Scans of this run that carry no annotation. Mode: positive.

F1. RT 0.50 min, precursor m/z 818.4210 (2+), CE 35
472.3259 95
665.8607 129
680.0056 531
687.9511 68
722.5349 153
736.5589 636
744.1879 102
744.9162 78
778.0385 538
786.6049 999
801.0609 181
994.4636 79
1065.3673 176
1164.4515 425
1165.5824 181
1221.5157 123
1222.5986 91
1358.5532 83

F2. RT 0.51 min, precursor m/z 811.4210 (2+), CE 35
666.4906 135
680.2394 548
681.0120 168
722.9254 181
727.7613 40
736.7844 999
737.5763 337
788.5426 245
793.2924 43
794.0004 83
802.1583 38
995.4709 46
1065.3269 44
1066.4019 85
1164.4961 83
1165.5273 219
1166.5684 59
1222.4670 80

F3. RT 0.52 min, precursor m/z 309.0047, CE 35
175.0544 50
176.0787 47
181.0895 26
201.9923 124
203.0013 214
209.1198 77
210.0991 103
217.0938 21
237.9843 21
244.1140 123
245.0971 942
246.1403 132
265.8750 102
266.9055 362
280.1992 153
281.0457 999

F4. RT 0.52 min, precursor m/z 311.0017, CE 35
177.0318 32
178.0740 41
203.0962 61
204.0061 59
205.0607 142
209.0858 60
210.0764 70
212.1709 22
241.0759 25
244.0507 26
245.0121 261
246.0431 102
247.0453 569
248.1057 84
268.0531 132
268.9535 345
282.0682 92
283.0541 999

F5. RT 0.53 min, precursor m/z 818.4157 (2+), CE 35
472.2340 78
666.0328 204
680.0340 591
687.8959 111
722.6033 138
736.3174 484
736.9850 211
744.4916 163
777.5539 156
778.1746 347
786.5872 999
800.7211 84
801.4340 110
994.3994 112
1065.4489 166
1164.4637 409
1165.6666 203
1221.4846 144

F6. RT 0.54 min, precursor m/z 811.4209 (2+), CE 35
666.2021 151
680.2657 465
680.9953 204
722.9924 200
728.2469 88
736.7663 999
737.4675 338
788.5455 215
793.2574 58
794.0268 93
802.1631 68
1065.4404 50
1066.4525 92
1164.4818 72
1165.5244 178
1166.5870 42
1222.5171 94
1223.4810 37

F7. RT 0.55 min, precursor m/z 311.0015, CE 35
178.0251 33
202.1150 33
203.0274 72
204.0673 80
205.0153 145
209.0810 64
210.0413 60
211.0667 27
212.1566 27
244.1471 26
245.0576 287
246.1304 118
247.0670 617
248.0901 87
268.0257 144
269.0280 333
282.0023 98
283.0971 999

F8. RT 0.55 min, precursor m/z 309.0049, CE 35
175.0904 34
176.1094 42
181.0471 24
202.0081 114
203.0341 214
209.1417 71
210.1653 85
217.0741 24
244.1367 117
245.0582 863
246.1836 146
265.9575 91
267.0311 305
280.1279 143
280.9834 999
281.9257 28

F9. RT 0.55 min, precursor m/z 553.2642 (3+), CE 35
425.8126 225
456.9534 242
460.7506 208
473.7023 240
532.2096 209
533.6277 269
538.4985 203
541.7665 352
575.4698 420
622.5913 237
631.9294 836
676.3112 268
677.0428 257
690.3118 999
691.0688 544
701.6229 404
733.0944 358
746.9771 230

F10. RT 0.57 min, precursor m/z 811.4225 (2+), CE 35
665.8770 45
666.5109 89
680.2529 485
680.9412 134
722.7429 111
723.3635 58
728.0677 55
736.7775 999
737.4644 302
788.6071 193
793.6923 88
995.4163 34
1065.4961 44
1066.4797 83
1164.5281 90
1165.5148 187
1166.5795 47
1222.4939 79

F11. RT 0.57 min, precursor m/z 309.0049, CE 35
174.9525 33
175.9722 57
181.0979 30
201.9661 99
203.0525 203
209.0950 84
210.1358 82
244.0674 93
245.0713 803
246.0567 150
266.0168 110
266.9858 331
280.0079 82
281.0472 999

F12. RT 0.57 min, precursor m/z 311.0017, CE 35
177.0247 34
178.0487 35
181.1981 21
203.0818 77
204.0692 99
205.0975 113
209.0471 56
210.0093 60
212.1256 30
244.2271 26
245.0921 271
246.1355 112
247.0856 636
248.1361 95
268.0323 165
268.9786 338
282.1900 182
283.0025 999

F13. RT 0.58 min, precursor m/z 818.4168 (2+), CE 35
472.2573 100
665.7023 83
679.7520 358
680.3642 198
687.7599 90
722.5168 116
736.5493 733
744.2258 112
777.7895 331
778.4920 135
786.5933 999
801.0301 168
994.3638 133
1065.4180 206
1164.5613 455
1165.6692 191
1221.4188 120
1222.5376 109

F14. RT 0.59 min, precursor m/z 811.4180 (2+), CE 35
666.3268 120
680.2874 330
681.1049 85
722.8679 109
727.7415 35
736.9188 999
737.9346 34
788.3636 115
788.9755 96
793.6887 78
802.2104 36
995.4820 36
1065.5002 29
1066.4250 59
1164.5576 60
1165.5459 146
1166.6448 34
1222.4801 62

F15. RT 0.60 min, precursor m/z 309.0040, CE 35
175.1591 33
176.1098 42
180.8018 21
202.0064 97
203.0416 217
209.2011 110
210.0986 72
216.8378 21
239.0220 21
244.0192 106
245.0662 809
246.1831 139
265.8950 119
266.8921 352
268.0252 22
280.0070 89
280.9984 999
282.0714 39

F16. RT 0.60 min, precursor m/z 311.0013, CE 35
178.0567 32
202.1888 40
203.1316 50
203.9713 84
205.0872 137
209.1343 75
210.1546 61
211.1564 29
212.1594 26
244.0532 34
245.1017 311
246.1850 97
247.1497 555
248.1671 99
268.0203 167
269.0375 395
282.1875 137
283.0594 999

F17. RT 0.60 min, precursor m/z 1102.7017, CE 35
339.0831 56
485.3187 143
486.2899 290
607.3884 89
608.4579 104
647.3486 192
648.3451 246
665.2417 662
666.3170 999
892.2841 106
893.4202 69
971.6011 54
989.1790 65
1043.7917 65
1044.5408 244
1074.6967 49
1083.8990 81
1084.6013 401

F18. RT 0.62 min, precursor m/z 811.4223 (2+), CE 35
308.2103 40
665.7040 34
666.5211 125
679.8258 110
680.5374 500
723.0602 140
728.0853 98
736.7893 999
737.4861 292
788.4946 253
793.6588 104
802.1403 44
1066.4679 75
1164.6763 99
1165.5632 197
1166.5112 72
1221.4729 45
1222.5149 88

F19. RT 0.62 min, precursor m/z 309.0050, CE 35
175.0836 39
176.0103 48
181.0107 23
202.0089 115
203.0188 230
208.9695 84
210.1052 106
244.0306 77
245.0678 999
246.1289 144
265.8979 135
266.9516 352
280.1557 131
281.1084 915
282.0438 22

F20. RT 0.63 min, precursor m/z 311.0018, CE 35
178.1013 45
202.0739 44
202.9779 66
203.9704 84
205.0709 181
209.1029 57
210.0606 62
211.0499 36
212.0279 35
244.1590 27
245.1170 275
246.1718 120
247.0972 615
248.1189 98
267.9113 146
268.9503 398
282.2656 187
283.0053 999

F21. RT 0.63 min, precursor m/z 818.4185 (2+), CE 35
666.0606 173
680.0056 539
722.6768 124
736.5431 598
744.2192 110
777.8254 341
778.4598 141
786.5643 999
800.7292 91
801.4781 77
994.3486 83
1065.4275 219
1066.5114 68
1164.5101 355
1165.4851 155
1221.5090 148
1222.4706 81
1358.5925 80

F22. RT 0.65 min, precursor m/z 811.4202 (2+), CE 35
666.1411 103
666.9611 51
680.3754 564
681.4702 47
722.7443 116
723.4619 42
728.0284 54
736.3271 130
736.9861 999
737.8785 88
788.4979 209
793.7159 96
1065.4977 39
1066.5049 83
1164.5648 60
1165.5488 168
1166.5615 72
1222.5195 78

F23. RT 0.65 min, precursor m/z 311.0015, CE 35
178.0682 49
181.1942 25
201.9899 37
202.9781 85
203.9682 74
205.0324 144
209.1796 59
210.1406 80
211.2087 29
212.1375 27
245.0810 347
246.1053 106
247.0981 578
248.0580 77
267.9570 114
268.9761 395
282.1645 117
283.0098 999

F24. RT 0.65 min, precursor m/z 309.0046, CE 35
175.1162 44
175.9416 52
180.9603 31
202.0381 97
203.0374 221
209.0321 67
210.1057 82
238.9976 23
244.2886 104
245.0973 992
246.0869 144
266.0360 140
267.0414 354
280.0698 110
281.0265 999
282.0786 48

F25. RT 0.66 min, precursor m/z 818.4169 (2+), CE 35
665.9475 170
680.0110 520
722.6323 136
736.4882 671
744.2319 141
777.8284 402
778.5612 117
786.5843 999
800.8198 91
801.4521 113
994.3887 137
1065.4480 158
1066.4031 78
1164.4880 361
1165.4487 176
1221.4526 124
1222.5278 71
1358.5339 69

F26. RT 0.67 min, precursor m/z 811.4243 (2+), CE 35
665.7881 61
666.3917 104
680.2267 508
680.9472 135
722.7972 140
723.5124 70
728.0810 86
736.7675 999
737.4587 333
788.3491 185
789.0555 52
793.6650 90
802.2956 49
1066.4211 68
1164.5107 86
1165.5449 204
1166.5005 64
1222.5343 73

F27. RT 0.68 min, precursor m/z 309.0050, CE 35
175.0083 45
176.0868 57
181.1126 29
201.9881 119
202.9750 229
209.1316 101
210.1682 91
224.0513 21
239.0910 25
244.2029 141
245.0563 905
246.1138 132
265.9480 109
266.9093 315
279.9435 85
280.9759 999

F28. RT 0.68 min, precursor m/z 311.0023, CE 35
177.0448 24
178.0477 38
201.9813 42
203.0338 85
203.9872 55
205.0330 150
210.1375 56
211.2221 30
241.1045 28
244.0304 32
245.0490 324
246.1557 126
247.0521 575
248.0697 75
268.0003 133
269.0460 374
282.1132 134
282.9740 999

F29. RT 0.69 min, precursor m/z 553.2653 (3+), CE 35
425.9277 452
456.9985 250
481.1483 295
529.6552 284
532.1894 361
533.6313 314
538.5269 412
541.7435 596
575.4473 833
622.4573 333
631.9400 902
632.6851 324
676.4951 611
681.6317 280
690.2615 999
691.0452 799
701.5075 355
733.0900 465

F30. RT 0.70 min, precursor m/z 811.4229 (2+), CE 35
666.2263 100
667.1188 69
680.2396 561
680.9824 222
722.9946 186
727.7965 43
736.7967 999
737.5021 387
788.5311 245
793.3611 73
793.9691 91
1065.4380 53
1066.5139 80
1164.5771 81
1165.5508 190
1166.4873 72
1222.4927 84
1223.5576 39

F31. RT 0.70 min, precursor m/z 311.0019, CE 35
175.2254 22
177.0432 30
178.1147 29
201.9183 25
203.0286 70
204.0598 68
205.1490 135
209.1435 48
210.0854 67
241.0192 27
245.0166 306
246.1843 102
247.0729 609
248.1472 84
267.9416 134
268.9466 369
282.2462 148
283.0527 999

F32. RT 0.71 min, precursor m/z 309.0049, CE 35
175.0139 60
176.0358 70
181.0541 37
202.0180 135
203.0655 223
209.0598 87
210.2295 119
217.0455 24
244.0318 109
245.0170 984
246.1281 157
265.9575 132
266.9376 437
280.2853 208
280.9903 999
282.0919 23

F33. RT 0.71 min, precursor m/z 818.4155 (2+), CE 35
472.3148 79
666.0401 153
680.0025 584
688.0146 72
722.6266 157
736.5154 698
744.2399 72
777.7806 331
778.4191 168
786.5432 999
801.0143 202
808.4581 86
994.4502 92
1065.3696 200
1164.4600 441
1165.6069 206
1221.5289 151
1358.5570 106

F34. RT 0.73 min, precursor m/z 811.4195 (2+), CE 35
666.3764 165
680.2220 563
680.8744 134
681.5303 40
722.9510 168
728.2296 87
736.7548 999
737.4603 286
788.4716 222
793.2299 59
794.1407 87
995.4224 36
1065.4984 36
1066.4954 71
1164.6722 105
1165.5370 168
1166.5693 72
1222.5620 69

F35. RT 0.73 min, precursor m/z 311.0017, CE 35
177.0966 33
178.0330 29
202.0249 34
203.0517 60
203.9829 58
205.0669 134
209.1176 53
210.1711 72
211.0787 30
244.1969 36
245.0498 308
246.0991 116
247.0444 544
248.0448 91
267.9849 127
268.9348 415
282.0746 121
282.9910 999

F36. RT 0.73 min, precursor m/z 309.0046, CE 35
174.9802 42
176.0784 60
181.1387 33
202.0024 92
202.9892 207
209.1022 86
210.1217 91
244.2135 89
245.0551 932
246.1567 145
265.9641 86
266.9785 298
280.2082 125
281.0523 999

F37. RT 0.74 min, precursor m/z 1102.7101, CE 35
339.3505 61
485.2880 206
486.2356 259
607.2598 79
608.3502 138
633.1874 40
647.2763 240
648.2460 267
665.3184 785
666.3121 999
746.2380 46
892.2002 130
893.3331 132
971.5289 86
989.4385 55
1044.3008 354
1074.4785 55
1084.6404 520

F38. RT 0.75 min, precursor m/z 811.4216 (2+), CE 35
308.2558 27
665.7933 30
666.4583 109
680.2294 449
680.9554 108
722.9650 158
728.4510 31
736.9330 999
737.9621 46
788.5556 160
793.5803 88
995.4151 35
1065.4633 32
1066.4594 66
1164.5867 69
1165.5652 155
1166.5842 45
1222.5159 67

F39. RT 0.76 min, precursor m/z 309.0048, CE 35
175.0761 44
176.0562 62
181.1933 24
202.0783 123
203.0336 197
209.1521 87
210.2063 93
217.0224 24
239.0514 34
244.0284 90
245.0516 917
246.1505 118
265.8801 113
266.9025 330
280.1481 153
281.0035 999
282.1687 23

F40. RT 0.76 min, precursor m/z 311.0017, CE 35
177.0343 26
178.1305 40
202.0615 33
203.0696 64
204.1284 62
205.1317 116
209.0677 54
210.0706 69
211.1078 30
212.1446 28
245.0858 280
246.1182 109
247.0733 610
248.0557 79
268.0046 115
269.0599 298
282.0537 107
283.0477 999

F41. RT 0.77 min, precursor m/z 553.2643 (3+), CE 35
456.9964 261
460.6949 258
489.8629 223
533.6505 362
538.4897 260
541.8937 762
575.3115 333
575.9147 278
621.7098 337
622.5223 240
632.0294 999
676.5126 385
681.5629 260
690.2509 989
691.0505 914
701.3695 342
733.1218 493
746.8817 271

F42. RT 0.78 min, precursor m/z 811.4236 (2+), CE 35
666.1960 135
666.9269 40
679.9498 170
680.5756 537
722.7986 147
723.4489 34
728.1168 96
736.7526 999
737.5577 383
788.4792 253
793.3985 69
794.0087 77
1065.4038 41
1066.4569 82
1164.6438 82
1165.5237 202
1166.5728 49
1222.5549 73

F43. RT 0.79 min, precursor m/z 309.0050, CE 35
174.9987 42
176.0400 60
181.0799 24
201.9955 116
203.0401 189
209.1028 97
210.1494 81
223.9606 26
244.1933 122
245.0524 850
246.1150 117
266.0026 129
266.9609 319
280.2340 110
281.0202 999
282.0867 28

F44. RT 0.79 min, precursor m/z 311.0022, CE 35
177.0483 36
178.1119 36
202.0105 40
203.0463 72
204.0031 92
205.1101 132
208.9940 54
210.0649 63
212.1856 36
244.1051 36
245.0711 305
246.0159 106
247.0326 608
248.0268 84
267.9453 117
269.0616 418
282.2878 169
282.9865 999

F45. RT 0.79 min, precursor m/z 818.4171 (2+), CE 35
472.3534 138
679.8931 881
687.7385 135
722.3828 160
736.3133 639
736.9620 563
744.3182 156
777.8723 783
778.5237 250
786.3546 999
787.0320 683
795.9835 136
800.8444 180
1065.4415 215
1164.5305 579
1165.4987 319
1221.5100 326
1222.5559 184

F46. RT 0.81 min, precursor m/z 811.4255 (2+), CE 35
666.3942 145
680.3558 468
681.3854 31
722.9077 156
728.4063 45
736.9179 999
737.8690 58
788.3333 148
789.0400 73
793.5734 85
794.4896 42
802.0218 47
1066.4202 56
1164.4675 73
1165.4517 159
1166.5237 60
1222.5288 76
1223.6245 41

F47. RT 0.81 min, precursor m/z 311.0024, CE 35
174.9686 21
177.0245 26
178.0535 37
201.8813 31
202.9873 92
204.0293 67
205.0778 145
209.1664 51
210.0943 63
211.1463 25
245.1081 280
246.2760 155
247.0759 577
248.1170 82
267.9145 118
268.9200 342
282.2893 161
283.0303 999

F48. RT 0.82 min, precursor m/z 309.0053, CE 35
175.0410 50
176.0096 46
181.1946 26
202.0435 138
203.0061 279
209.0740 87
210.1322 82
238.9955 29
244.1717 120
245.0841 863
246.0752 153
265.9553 119
266.9355 360
267.9074 22
280.2129 132
281.0457 999
282.0047 40

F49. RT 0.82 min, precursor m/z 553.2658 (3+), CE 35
425.9150 146
451.4643 148
457.1934 138
481.2153 152
489.9180 126
529.5325 125
533.4423 206
542.0439 332
575.4818 453
621.9557 187
622.9719 152
632.0158 573
676.6120 329
681.6362 237
690.5295 999
701.5712 232
732.9979 223
747.0308 196

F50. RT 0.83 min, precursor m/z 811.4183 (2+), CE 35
666.1966 116
680.2408 501
680.9739 186
722.8234 119
723.5233 61
728.0561 66
736.7889 999
737.4681 356
788.4960 224
793.3838 60
794.0533 74
995.4732 39
1065.3818 53
1066.4132 86
1164.4646 78
1165.5444 191
1166.5925 52
1222.4413 89

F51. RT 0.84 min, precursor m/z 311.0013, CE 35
176.0585 27
177.0253 31
178.0416 28
202.1366 32
202.9852 72
204.0045 52
205.0566 137
209.1881 73
210.1831 51
211.2444 34
245.0409 281
246.2013 133
247.0677 531
248.1152 72
267.9270 140
268.9546 418
282.0213 100
283.0568 999

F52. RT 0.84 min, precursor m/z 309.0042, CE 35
175.0569 34
176.0453 41
181.0357 21
201.9922 83
202.9931 219
209.0377 81
210.0469 85
239.0381 21
244.0898 100
245.0558 868
246.0356 146
265.9826 134
266.9679 394
280.0129 95
281.0049 999
282.1298 41

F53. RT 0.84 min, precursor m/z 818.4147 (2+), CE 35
472.3337 72
666.1084 144
680.0406 470
722.3516 98
736.5599 598
744.5447 158
777.3856 74
778.1039 376
786.6122 999
800.8166 91
801.5473 92
994.4556 104
1065.3967 156
1066.4264 86
1164.4595 350
1165.5472 159
1221.5406 141
1222.5621 75

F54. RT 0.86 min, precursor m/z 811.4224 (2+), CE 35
666.2551 134
666.9963 46
680.2457 485
680.9395 143
722.9494 109
723.7912 34
728.1065 44
736.7812 999
737.4716 312
788.4971 204
793.6130 118
794.4727 34
1065.4713 42
1066.3942 81
1164.5231 71
1165.5067 149
1166.4362 72
1222.5815 53

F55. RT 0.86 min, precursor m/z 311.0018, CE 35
177.0523 33
178.0538 36
202.0674 32
203.0359 75
204.0670 82
205.0264 129
209.0851 58
210.1768 66
212.1102 34
241.1049 24
245.0938 253
246.0258 96
247.0598 557
248.0346 74
267.9498 116
269.0851 352
282.0111 92
282.9958 999

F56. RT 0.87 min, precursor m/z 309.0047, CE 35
175.0056 55
176.0583 62
181.0845 32
202.1067 132
203.0168 209
209.1150 66
210.1927 97
238.9962 32
244.1323 108
245.0606 857
246.1378 122
266.0321 161
266.9644 290
280.1908 119
281.0814 999

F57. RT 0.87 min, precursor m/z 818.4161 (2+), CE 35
472.2942 93
665.9955 181
680.0176 536
688.0458 60
722.6101 159
736.4905 687
744.1669 96
777.8190 431
778.4583 101
786.5649 999
801.4661 139
994.3923 118
1065.4678 203
1066.5640 64
1164.5188 418
1165.5305 174
1221.5020 162
1358.5836 93

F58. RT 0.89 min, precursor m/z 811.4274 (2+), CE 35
666.4322 97
680.2634 416
681.0295 79
722.8010 95
723.4803 36
728.1201 46
736.9177 999
788.3646 132
789.0422 50
793.1968 29
793.9999 62
802.0949 38
1065.6245 35
1066.5305 56
1164.5220 75
1165.5144 151
1166.4739 40
1222.5726 64

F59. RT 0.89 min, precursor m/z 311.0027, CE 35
177.0211 28
178.1091 31
202.0883 63
202.9902 68
203.9311 90
205.0092 155
209.0641 54
210.0562 57
211.1324 31
212.1485 30
245.1021 252
246.1426 123
247.0995 641
248.1218 81
267.9274 132
269.0410 416
282.2880 149
283.0379 999

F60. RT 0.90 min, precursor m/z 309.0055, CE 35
175.0877 33
175.9878 70
181.1169 30
201.9549 120
202.9725 234
209.1481 87
210.2112 83
239.0526 31
244.1737 125
245.0703 918
246.1087 139
265.9311 133
266.9431 310
280.1051 146
281.0258 999
281.9994 30

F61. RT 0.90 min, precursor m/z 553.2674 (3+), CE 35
451.4008 375
457.0808 246
460.7983 247
481.1438 363
529.4605 250
532.3897 301
533.6464 303
542.0275 478
575.5340 594
621.8958 245
631.9868 999
676.6350 543
681.9527 434
690.3392 948
691.0472 810
701.5197 395
733.1008 493
747.0436 307

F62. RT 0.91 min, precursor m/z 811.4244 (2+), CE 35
666.2499 108
667.0608 54
680.2371 491
681.0225 180
722.8153 125
723.5173 47
728.0551 70
736.7869 999
737.4749 358
788.5150 241
793.6975 88
802.1524 57
1065.3921 39
1066.4373 100
1164.5085 87
1165.4939 198
1166.4841 67
1222.4294 89

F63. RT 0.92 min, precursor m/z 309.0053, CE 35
175.0410 36
176.0753 41
181.1311 33
201.9834 94
203.1412 196
209.0681 114
210.1176 78
217.1989 20
244.0242 134
245.0057 737
246.1226 182
266.0038 131
266.9659 319
280.1320 141
281.0621 999
281.9298 39

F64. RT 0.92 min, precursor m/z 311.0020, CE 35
177.0560 28
178.0360 35
201.9834 36
202.9928 86
203.9800 70
205.0174 159
209.1725 55
210.0884 58
211.0863 36
244.0039 33
245.0508 299
246.1323 121
247.0638 600
248.1178 80
267.9523 131
268.9534 386
282.1259 158
282.9853 999

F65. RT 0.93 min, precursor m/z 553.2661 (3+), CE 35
456.9236 250
460.8568 341
481.1904 214
531.8712 198
532.6334 221
533.6364 335
541.4081 258
542.0091 641
575.5169 581
621.9868 324
632.0291 999
676.3780 317
677.0275 276
690.3068 982
690.9809 753
702.1139 203
733.1274 584
747.0632 374

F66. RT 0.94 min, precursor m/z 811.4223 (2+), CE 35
666.2330 125
679.7892 104
680.5063 578
722.8358 137
723.4855 37
728.5765 52
736.7662 999
737.4400 317
788.4885 204
793.7411 93
995.3793 41
1065.4539 47
1066.5200 73
1164.5333 96
1165.5278 173
1166.5422 52
1221.5247 39
1222.5305 69

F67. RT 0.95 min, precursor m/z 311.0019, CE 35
175.9895 41
177.9955 33
202.0416 43
203.0224 74
204.0271 54
205.1204 138
209.0782 59
210.0857 67
211.0954 32
212.1549 30
245.0599 232
246.1598 129
247.0286 620
248.0611 90
267.9239 126
268.9312 386
282.0946 122
283.0005 999

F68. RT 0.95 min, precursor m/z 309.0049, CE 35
175.0776 35
176.1362 40
181.1790 38
201.9785 97
202.9910 226
209.0378 98
210.1629 75
217.0566 21
237.9528 25
239.0224 23
244.0973 104
245.0907 876
246.0399 161
265.9050 126
266.9769 355
280.0061 98
280.9990 999

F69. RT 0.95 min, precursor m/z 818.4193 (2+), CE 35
472.2457 81
666.0020 164
680.0020 524
687.7037 86
722.3608 69
736.4623 665
744.2556 84
777.7908 367
778.5085 125
786.5937 999
801.0573 227
994.3711 82
1065.3983 177
1066.5310 72
1164.5198 387
1165.4681 178
1221.4697 125
1358.5240 85

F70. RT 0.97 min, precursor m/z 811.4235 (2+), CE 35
666.1921 152
667.0113 43
679.9142 183
680.5206 479
723.0334 168
728.1752 74
736.7725 999
737.4610 283
788.2977 186
788.9611 75
793.5971 87
802.2354 47
1065.4314 56
1066.4570 72
1164.4731 86
1165.4939 175
1166.5520 62
1222.5605 95

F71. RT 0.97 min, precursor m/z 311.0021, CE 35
178.0364 31
201.9919 28
203.0512 64
204.0121 80
205.0547 139
209.0511 49
210.0677 76
211.0170 37
212.0978 40
244.2475 31
245.0829 333
246.0720 119
247.0612 665
248.1254 96
267.9403 152
269.0204 453
281.9958 129
283.0415 999

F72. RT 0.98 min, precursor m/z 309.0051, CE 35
175.0449 47
176.1093 48
181.1198 22
202.0346 93
203.0731 171
209.0394 77
210.1138 80
244.1147 118
245.0519 806
246.0916 109
266.0836 120
267.0562 278
280.9567 999
282.1219 29

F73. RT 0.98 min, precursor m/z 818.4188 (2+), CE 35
472.2482 98
665.9658 171
679.9979 546
722.5827 129
736.5277 712
744.5943 95
777.9738 574
786.5569 999
801.0074 209
808.4430 69
994.3602 113
1065.4819 192
1066.5421 91
1164.5100 436
1165.5175 151
1221.4462 130
1222.5204 55
1358.6053 66

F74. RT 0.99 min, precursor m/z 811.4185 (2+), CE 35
666.1907 141
667.0134 78
680.2032 452
680.9747 196
722.8055 126
723.6037 52
728.6292 47
736.7751 999
737.4680 290
788.5294 257
794.1334 68
802.2345 41
1065.3712 46
1066.4578 80
1164.6279 79
1165.5300 217
1166.5073 67
1222.5931 72

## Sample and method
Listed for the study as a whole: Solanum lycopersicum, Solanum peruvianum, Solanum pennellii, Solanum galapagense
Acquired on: LTQ-FT (Thermo Fisher Scientific)
Sample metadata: tissue: fruit; organism: Solanum pimpinellifolium; cultivar: LA1589
Data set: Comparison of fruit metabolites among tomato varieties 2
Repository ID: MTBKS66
